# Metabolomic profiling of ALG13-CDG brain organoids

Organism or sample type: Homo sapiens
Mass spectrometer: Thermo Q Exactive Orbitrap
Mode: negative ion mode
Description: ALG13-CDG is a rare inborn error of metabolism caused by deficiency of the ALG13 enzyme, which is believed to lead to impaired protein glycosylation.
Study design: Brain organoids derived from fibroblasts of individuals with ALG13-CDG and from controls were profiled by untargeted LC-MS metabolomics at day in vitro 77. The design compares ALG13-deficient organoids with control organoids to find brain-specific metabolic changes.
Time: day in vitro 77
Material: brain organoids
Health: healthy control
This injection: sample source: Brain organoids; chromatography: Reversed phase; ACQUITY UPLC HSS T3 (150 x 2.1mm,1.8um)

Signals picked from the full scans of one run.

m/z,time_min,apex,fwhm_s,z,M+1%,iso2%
226.608,24.45,5.3e5,5,-,-,-
258.134,24.46,4.1e6,13,1,16,-
210.145,24.46,3.5e6,13,-,-,-
116.921,24.47,4.4e6,3,-,-,-
294.132,24.47,1.1e6,38,-,-,-
124.040,24.47,9.1e5,11,-,-,-
557.283,24.48,8.0e5,15,-,-,-
468.316,24.48,6.3e5,19,-,-,-
226.174,24.48,6.0e5,16,-,-,-
225.684,24.48,4.2e5,5,-,-,-
159.103,24.49,3.6e6,5,-,-,-
226.181,24.49,8.4e5,12,-,-,-
226.235,24.49,7.0e5,9,-,-,-
240.160,24.50,1.0e7,11,-,-,-
210.158,24.50,9.1e5,13,-,-,-
468.308,24.50,6.4e5,10,-,-,-
226.152,24.51,5.0e6,18,-,-,-
351.264,24.51,5.4e5,13,-,-,-
226.608,24.51,4.1e5,7,-,-,-
128.108,24.52,3.9e6,11,-,-,-
200.129,24.53,3.4e6,15,1,13,-
211.147,24.53,1.8e6,16,-,-,-
252.124,24.53,5.6e5,15,-,-,-
124.040,24.54,6.5e5,10,-,-,-
246.126,24.55,9.4e5,15,-,-,-
210.160,24.56,7.2e5,12,-,-,-
390.150,24.57,1.2e6,35,-,-,-
338.269,24.57,6.9e5,14,-,-,-
301.176,24.57,6.4e5,15,-,-,-
226.158,24.57,4.3e5,6,-,-,-
292.152,24.58,1.2e6,14,-,-,-
98.939,24.59,4.5e5,98,-,-,-
285.262,24.63,3.3e6,17,-,-,-
539.334,24.63,7.5e5,44,1,32,-
226.152,24.65,2.3e6,5,-,-,-
481.329,24.65,4.8e5,19,-,-,-
574.387,24.66,8.3e5,11,-,-,-
213.169,24.66,5.4e5,14,-,-,-
251.176,24.67,2.2e6,15,-,-,-
142.124,24.68,5.8e6,12,1,8,-
347.233,24.68,8.4e5,12,-,-,-
206.119,24.68,5.3e5,125,-,-,-
191.108,24.70,6.7e5,14,-,-,-
144.103,24.70,6.5e5,217,-,-,-
509.360,24.71,4.8e6,12,1,28,-
312.127,24.71,2.1e6,11,1,18,-
244.155,24.71,2.0e6,15,-,-,-
471.308,24.71,8.1e5,13,-,-,-
266.140,24.71,8.0e5,46,-,-,-
340.285,24.71,5.1e5,22,-,-,-
225.113,24.71,4.3e5,19,-,-,-
342.228,24.72,9.6e6,14,1,19,-
240.124,24.72,1.1e6,22,-,-,-
454.281,24.73,8.1e5,10,1,27,-
227.129,24.74,1.6e7,13,1,13,-
310.166,24.74,1.3e6,17,1,18,-
370.186,24.74,4.6e5,18,-,-,-
330.191,24.77,6.3e5,33,-,-,-
509.324,24.77,4.7e5,11,-,-,-
116.929,24.78,1.1e7,38,-,-,-
184.134,24.78,6.0e6,12,1,9,-
116.921,24.78,4.6e6,52,-,-,-
166.124,24.78,9.4e5,12,-,-,-
140.145,24.78,5.5e5,11,-,-,-
213.133,24.78,5.3e5,64,-,-,-
283.174,24.78,4.1e5,19,-,-,-
511.339,24.79,2.2e6,19,-,-,-
183.139,24.79,1.4e6,13,-,-,-
340.139,24.79,5.1e5,10,-,-,-
456.297,24.80,6.8e5,14,-,-,-
285.182,24.80,5.3e5,16,-,-,-
229.144,24.80,1.1e7,13,1,13,-
237.161,24.80,6.0e5,17,-,-,-
512.343,24.81,6.7e5,17,-,-,-
343.259,24.82,1.2e7,14,1,20,-
344.207,24.82,3.0e6,19,1,20,-
510.392,24.82,2.3e6,11,1,26,-
199.134,24.82,9.2e5,19,-,-,-
113.097,24.82,4.7e5,51,-,-,-
210.145,24.83,1.3e6,11,-,-,-
319.215,24.83,9.2e5,13,-,-,-
286.238,24.83,5.2e5,109,-,-,-
283.239,24.84,2.4e6,16,1,18,-
320.163,24.84,4.2e5,15,-,-,-
138.092,24.85,6.9e5,13,-,-,-
197.118,24.85,6.1e5,50,-,-,-
168.067,24.85,4.3e5,296,-,-,-
225.161,24.86,4.8e5,18,-,-,-
470.324,24.86,4.1e5,14,-,-,-
242.176,24.87,4.9e6,14,1,15,-
238.108,24.88,7.4e5,13,-,-,-
289.165,24.89,9.0e5,32,-,-,-
296.150,24.90,7.4e5,21,-,-,-
312.181,24.92,3.7e6,20,1,17,-
243.171,24.92,2.2e6,14,1,12,-
523.339,24.93,1.5e6,26,1,31,-
483.308,24.93,5.6e5,15,-,-,-
209.118,24.94,7.1e5,17,-,-,-
236.096,24.95,8.6e5,11,-,-,-
352.158,24.97,5.4e5,38,-,-,-
